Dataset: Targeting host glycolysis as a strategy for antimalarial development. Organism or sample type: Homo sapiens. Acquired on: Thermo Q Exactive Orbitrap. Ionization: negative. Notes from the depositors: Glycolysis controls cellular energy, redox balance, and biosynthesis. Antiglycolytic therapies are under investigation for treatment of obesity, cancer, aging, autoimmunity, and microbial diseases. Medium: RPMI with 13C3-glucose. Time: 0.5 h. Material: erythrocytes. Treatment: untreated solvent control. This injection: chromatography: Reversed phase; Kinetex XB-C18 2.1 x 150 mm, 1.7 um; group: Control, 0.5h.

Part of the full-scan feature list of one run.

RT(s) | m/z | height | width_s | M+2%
84 | 284.916 | 2.8e4 | 5 | -
84 | 182.967 | 2.7e4 | 3 | -
84 | 154.061 | 9.6e5 | 15 | -
84 | 212.090 | 6.7e5 | 4 | -
84 | 283.028 | 5.5e5 | 8 | 14
84 | 99.005 | 3.7e5 | 11 | -
84 | 228.064 | 3.4e5 | 4 | -
84 | 299.002 | 2.7e5 | 8 | 20
84 | 114.979 | 1.6e5 | 8 | -
84 | 269.013 | 1.2e5 | 14 | -
84 | 196.982 | 1.0e5 | 6 | -
84 | 396.979 | 9.2e4 | 6 | -
84 | 158.969 | 9.2e4 | 6 | -
84 | 214.048 | 8.5e4 | 6 | -
84 | 262.069 | 6.7e4 | 3 | -
84 | 278.043 | 5.8e4 | 3 | -
84 | 262.955 | 5.7e4 | 3 | -
84 | 278.929 | 5.7e4 | 2 | -
84 | 246.020 | 4.3e4 | 4 | -
84 | 366.990 | 4.3e4 | 6 | -
84 | 84.989 | 4.2e4 | 10 | -
84 | 176.043 | 3.9e4 | 3 | -
84 | 230.062 | 3.2e4 | 3 | -
85 | 130.086 | 4.8e6 | 6 | 1
85 | 180.066 | 6.1e5 | 5 | -
85 | 310.151 | 7.3e4 | 3 | -
85 | 259.049 | 6.6e4 | 9 | -
85 | 313.161 | 6.4e4 | 5 | -
85 | 454.238 | 6.1e4 | 7 | -
85 | 161.010 | 4.5e4 | 4 | -
85 | 204.019 | 4.4e4 | 4 | -
85 | 232.062 | 3.0e4 | 3 | -
85 | 250.046 | 2.8e4 | 5 | -
85 | 248.054 | 2.2e4 | 4 | -
85 | 271.001 | 2.2e4 | 5 | -
86 | 115.919 | 6.0e5 | 6 | -
86 | 130.943 | 1.7e5 | 5 | -
86 | 161.099 | 1.2e5 | 16 | -
86 | 284.987 | 4.9e4 | 10 | -
86 | 276.937 | 4.4e4 | 9 | -
86 | 100.932 | 4.2e4 | 4 | -
86 | 256.991 | 2.7e4 | 6 | -
86 | 266.020 | 2.5e4 | 3 | -
86 | 370.076 | 2.3e4 | 4 | -
87 | 178.977 | 1.0e5 | 6 | -
87 | 116.919 | 6.9e4 | 6 | -
87 | 132.922 | 4.9e4 | 9 | -
87 | 162.964 | 4.4e4 | 5 | -
87 | 198.944 | 3.3e4 | 8 | -
87 | 113.925 | 3.0e4 | 6 | -
87 | 177.981 | 2.7e4 | 5 | -
87 | 303.000 | 2.3e4 | 7 | -
87 | 164.961 | 1.9e4 | 5 | -
87 | 373.209 | 1.8e4 | 4 | -
87 | 379.103 | 1.7e4 | 5 | -
87 | 201.025 | 6.8e6 | 14 | 14
87 | 187.009 | 1.2e6 | 9 | 15
87 | 159.014 | 5.6e5 | 15 | 14
87 | 343.037 | 1.6e5 | 9 | 30
87 | 178.959 | 1.3e5 | 9 | -
87 | 188.009 | 1.2e5 | 9 | -
87 | 160.934 | 1.1e5 | 13 | -
87 | 144.998 | 9.9e4 | 7 | -
87 | 238.981 | 9.9e4 | 9 | -
87 | 301.026 | 7.5e4 | 9 | -
87 | 117.003 | 7.3e4 | 18 | -
87 | 206.981 | 6.8e4 | 8 | -
87 | 241.018 | 5.8e4 | 8 | -
87 | 159.938 | 5.5e4 | 13 | -
87 | 258.083 | 4.8e4 | 6 | -
87 | 329.021 | 4.5e4 | 5 | -
87 | 260.963 | 4.4e4 | 8 | -
87 | 157.034 | 4.3e4 | 11 | -
87 | 134.969 | 3.7e4 | 7 | -
87 | 170.079 | 2.9e4 | 5 | -
87 | 273.101 | 2.7e4 | 5 | -
87 | 224.965 | 2.4e4 | 6 | -
87 | 236.052 | 2.4e4 | 4 | -
87 | 214.918 | 2.1e4 | 7 | -
87 | 129.065 | 1.9e4 | 4 | -
87 | 383.030 | 1.9e4 | 4 | -
87 | 254.997 | 1.8e4 | 4 | -
87 | 180.957 | 1.8e4 | 5 | -
87 | 441.015 | 1.8e4 | 7 | -
87 | 164.943 | 1.8e4 | 7 | -
87 | 303.112 | 1.7e4 | 4 | -
87 | 154.914 | 1.7e4 | 4 | -
87 | 281.091 | 1.6e4 | 11 | -
87 | 425.040 | 1.6e4 | 5 | -
87 | 318.994 | 1.4e4 | 7 | -
88 | 172.993 | 1.3e5 | 6 | -
88 | 236.992 | 1.1e5 | 17 | -
88 | 160.014 | 7.0e4 | 15 | -
88 | 346.056 | 2.9e4 | 8 | -
88 | 287.011 | 2.5e4 | 7 | -
88 | 130.082 | 2.2e4 | 4 | -
88 | 150.888 | 2.1e4 | 8 | -
88 | 227.002 | 1.8e4 | 4 | -
89 | 94.979 | 1.6e6 | 5 | -
89 | 222.976 | 2.5e4 | 13 | -
89 | 320.972 | 2.4e4 | 7 | -
89 | 220.970 | 1.9e4 | 7 | -
90 | 105.018 | 3.2e4 | 11 | -
90 | 335.975 | 2.5e4 | 16 | -
90 | 237.992 | 1.7e4 | 15 | -
90 | 238.989 | 1.5e4 | 15 | -
90 | 259.016 | 1.4e4 | 7 | -
90 | 254.809 | 1.4e4 | 3 | -
90 | 61.988 | 1.1e4 | 4 | -
91 | 78.984 | 4.8e6 | 5 | 5
91 | 63.961 | 1.8e6 | 11 | -
91 | 220.997 | 2.2e5 | 8 | 17
91 | 65.957 | 9.4e4 | 9 | -
91 | 180.960 | 6.0e4 | 10 | -
91 | 240.969 | 5.3e4 | 7 | -
91 | 174.001 | 4.1e4 | 10 | -
91 | 196.934 | 3.6e4 | 9 | -
91 | 79.984 | 3.5e4 | 10 | -
91 | 260.942 | 3.2e4 | 3 | -
91 | 176.916 | 2.3e4 | 4 | -
91 | 118.991 | 1.5e4 | 5 | -
91 | 64.960 | 1.4e4 | 6 | -
91 | 176.970 | 1.4e4 | 7 | -
92 | 178.910 | 4.2e5 | 4 | -
92 | 96.959 | 2.7e5 | 4 | -
92 | 96.975 | 1.8e5 | 4 | -
92 | 117.995 | 1.4e5 | 5 | -
92 | 80.964 | 7.5e4 | 5 | -
92 | 93.971 | 6.3e4 | 5 | -
92 | 109.990 | 6.1e4 | 4 | -
92 | 194.905 | 5.8e4 | 7 | -
92 | 95.951 | 5.2e4 | 4 | -
92 | 163.887 | 5.2e4 | 4 | -
92 | 179.910 | 5.0e4 | 4 | -
92 | 95.983 | 4.8e4 | 4 | -
92 | 125.961 | 4.3e4 | 5 | -
92 | 210.900 | 4.3e4 | 4 | -
92 | 95.979 | 4.0e4 | 5 | -
92 | 119.975 | 3.6e4 | 6 | -
92 | 136.006 | 3.2e4 | 6 | -
92 | 94.982 | 3.2e4 | 4 | -
92 | 118.977 | 2.8e4 | 9 | -
92 | 112.954 | 2.8e4 | 4 | -
92 | 121.990 | 2.6e4 | 5 | -
92 | 94.982 | 2.5e4 | 4 | -
92 | 125.949 | 2.4e4 | 4 | -
92 | 135.970 | 2.4e4 | 10 | -
92 | 255.945 | 2.4e4 | 6 | -
92 | 152.001 | 2.3e4 | 11 | -
92 | 256.964 | 2.3e4 | 4 | -
92 | 114.948 | 2.0e4 | 8 | -
92 | 192.958 | 1.9e4 | 37 | -
92 | 254.948 | 1.9e4 | 7 | -
92 | 214.859 | 1.7e4 | 7 | -
92 | 180.906 | 1.6e4 | 3 | -
92 | 258.940 | 1.4e4 | 12 | -
93 | 216.853 | 1.8e5 | 8 | -
93 | 217.853 | 3.9e4 | 8 | -
93 | 376.987 | 1.9e4 | 19 | -
93 | 60.987 | 1.8e4 | 5 | -
93 | 238.912 | 1.5e4 | 8 | -
94 | 60.016 | 2.2e6 | 3 | -
94 | 180.066 | 7.5e5 | 5 | -
94 | 278.044 | 2.0e4 | 4 | -
94 | 163.039 | 1.7e4 | 8 | -
95 | 130.086 | 9.1e6 | 4 | -
95 | 272.099 | 2.7e5 | 4 | 16
95 | 212.090 | 2.1e5 | 4 | -
95 | 228.064 | 1.4e5 | 4 | -
95 | 170.079 | 5.1e4 | 4 | -
95 | 258.083 | 5.1e4 | 4 | -
95 | 307.047 | 5.0e4 | 4 | -
95 | 288.076 | 4.9e4 | 5 | -
95 | 198.074 | 4.3e4 | 4 | -
95 | 230.088 | 3.7e4 | 4 | -
95 | 306.049 | 3.3e4 | 4 | -
95 | 144.065 | 2.7e4 | 5 | -
95 | 354.102 | 2.6e4 | 4 | -
95 | 553.663 | 2.3e4 | 4 | -
95 | 146.081 | 2.3e4 | 5 | -
95 | 196.061 | 2.2e4 | 4 | -
95 | 188.045 | 2.1e4 | 4 | -
95 | 250.046 | 1.9e4 | 3 | -
95 | 248.035 | 1.2e4 | 6 | -
95 | 158.938 | 2.5e5 | 14 | -
95 | 246.066 | 2.0e4 | 4 | -
95 | 377.985 | 1.7e4 | 13 | -
95 | 267.065 | 1.4e4 | 19 | -
95 | 144.922 | 1.4e4 | 4 | -
95 | 118.931 | 1.2e4 | 17 | -
96 | 174.933 | 2.3e4 | 16 | -
96 | 196.894 | 1.5e4 | 23 | -
96 | 116.931 | 1.5e4 | 16 | -
96 | 134.895 | 1.5e4 | 9 | -
96 | 168.077 | 1.5e4 | 29 | -
96 | 333.951 | 1.4e4 | 5 | -
96 | 223.118 | 1.1e4 | 9 | -
96 | 233.867 | 1.1e4 | 3 | -
97 | 60.016 | 2.0e6 | 5 | -
97 | 68.013 | 1.6e6 | 7 | -
